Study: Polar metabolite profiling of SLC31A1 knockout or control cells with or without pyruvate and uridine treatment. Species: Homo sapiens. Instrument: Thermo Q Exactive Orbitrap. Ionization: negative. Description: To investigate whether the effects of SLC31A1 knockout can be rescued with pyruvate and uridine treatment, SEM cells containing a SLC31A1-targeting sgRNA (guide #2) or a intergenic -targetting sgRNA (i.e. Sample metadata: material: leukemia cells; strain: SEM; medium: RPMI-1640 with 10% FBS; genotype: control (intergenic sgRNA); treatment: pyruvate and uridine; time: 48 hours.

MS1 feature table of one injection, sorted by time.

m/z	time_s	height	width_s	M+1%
315.034	475	1.3e5	16	-
359.084	475	1.2e5	9	-
264.061	475	1.1e5	4	-
419.997	475	9.3e4	4	-
329.073	476	1.4e6	9	12
135.073	476	1.4e6	9	-
195.811	476	2.8e5	12	-
212.057	476	2.4e5	10	-
351.056	476	2.1e5	9	-
331.088	476	2.0e5	4	-
249.042	476	1.4e5	4	-
484.094	476	1.0e5	7	-
393.068	476	9.9e4	13	-
71.014	478	1.4e6	6	-
316.991	478	9.1e5	10	14
228.993	478	9.0e5	26	-
213.982	478	4.6e5	39	-
197.808	478	3.8e5	10	-
189.041	478	3.7e5	12	-
323.008	478	3.4e5	7	7
354.069	478	3.1e5	11	-
376.050	478	2.9e5	10	-
343.034	478	2.6e5	7	-
418.996	478	1.7e5	9	-
345.067	478	1.5e5	6	-
241.035	478	1.4e5	4	-
357.068	478	1.4e5	7	-
276.072	478	1.1e5	4	-
246.061	478	1.1e5	4	-
313.023	479	1.5e6	6	9
341.019	479	1.4e6	9	9
321.046	479	9.8e5	12	-
219.051	479	9.0e5	18	-
154.999	479	8.1e5	16	-
263.058	479	7.1e5	10	-
163.080	479	4.1e5	6	-
295.013	479	3.8e5	7	-
391.001	479	2.8e5	6	-
459.045	479	2.7e5	7	22
265.056	479	2.7e5	4	-
365.074	479	1.8e5	4	-
379.979	479	1.4e5	4	-
431.050	479	1.4e5	4	-
456.071	479	1.4e5	7	-
567.052	479	1.3e5	3	-
323.026	479	1.2e5	3	-
273.073	480	2.7e5	10	-
118.051	481	9.8e5	19	-
343.052	481	3.8e5	6	-
335.061	481	2.3e5	10	-
326.073	481	2.1e5	7	-
289.057	481	1.9e5	4	-
379.070	481	1.3e5	4	-
256.236	481	1.2e5	4	-
244.023	481	1.2e5	4	-
315.057	482	1.8e5	6	-
249.025	482	1.3e6	45	11
291.084	482	7.9e5	21	-
226.012	482	7.5e5	27	-
210.983	482	6.2e5	39	-
285.025	482	3.6e5	22	-
217.035	482	3.1e5	10	-
311.052	482	2.8e5	7	-
230.067	482	2.8e5	22	-
363.094	482	2.5e5	12	-
189.004	482	2.5e5	6	-
228.010	482	2.2e5	15	-
297.047	482	1.4e5	4	-
293.176	482	1.3e5	4	-
311.062	484	1.3e6	12	14
149.045	484	6.1e5	15	-
158.993	484	5.2e5	9	-
124.988	484	3.9e5	27	-
310.998	484	2.1e5	4	-
229.035	484	2.1e5	4	-
423.079	484	1.9e5	4	-
381.080	484	1.5e5	4	-
377.035	484	1.4e5	9	-
385.051	484	1.3e5	4	-
487.094	484	1.2e5	4	-
310.050	485	1.1e6	10	-
152.996	485	3.7e5	12	-
395.064	485	2.7e5	6	8
371.047	485	2.4e5	11	6
403.556	485	2.3e5	4	-
322.049	485	2.3e5	4	-
305.016	485	2.2e5	10	-
364.058	485	2.0e5	6	-
375.999	485	1.9e5	13	-
341.074	485	1.5e5	6	-
469.030	485	1.5e5	6	25
391.033	486	1.5e6	10	18
365.054	486	9.9e5	9	-
362.041	486	6.1e5	6	-
390.036	486	3.5e5	9	-
441.034	486	1.3e5	6	-
578.950	486	1.1e5	16	32
497.025	486	9.9e4	9	-
214.996	487	9.9e5	10	-
336.058	487	9.3e5	12	-
